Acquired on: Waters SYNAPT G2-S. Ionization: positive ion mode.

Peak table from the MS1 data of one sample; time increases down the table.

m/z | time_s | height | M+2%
195.120 | 26 | 1.7e2 | -
264.936 | 30 | 2.5e2 | -
201.887 | 34 | 2.2e3 | -
142.949 | 42 | 1.9e3 | -
332.095 | 46 | 2.2e3 | -
215.053 | 46 | 2.1e3 | -
158.093 | 51 | 2.4e3 | -
263.109 | 51 | 2.2e3 | -
126.092 | 51 | 1.8e3 | -
124.040 | 51 | 1.7e3 | -
147.077 | 51 | 1.6e3 | -
156.102 | 51 | 1.4e3 | -
142.939 | 54 | 2.1e3 | -
191.043 | 54 | 9.0e2 | -
353.084 | 59 | 1.7e3 | -
230.980 | 59 | 1.5e3 | -
347.977 | 59 | 1.5e3 | -
224.053 | 59 | 1.2e3 | -
186.991 | 59 | 9.3e2 | -
385.118 | 59 | 7.7e2 | -
242.983 | 59 | 7.2e2 | -
131.951 | 59 | 6.3e2 | -
406.097 | 59 | 4.0e2 | -
163.087 | 62 | 2.0e3 | -
230.139 | 62 | 1.7e3 | -
222.074 | 62 | 1.6e3 | -
173.961 | 62 | 1.5e3 | -
211.108 | 62 | 9.5e2 | -
145.966 | 62 | 7.7e2 | -
111.008 | 62 | 7.4e2 | -
267.077 | 62 | 6.3e2 | -
116.107 | 66 | 2.4e3 | -
230.102 | 66 | 1.7e3 | -
149.022 | 66 | 1.5e3 | -
236.016 | 66 | 1.4e3 | -
197.006 | 66 | 1.3e3 | -
168.030 | 66 | 1.3e3 | -
124.992 | 66 | 9.1e2 | -
168.982 | 66 | 8.5e2 | -
121.077 | 66 | 5.4e2 | -
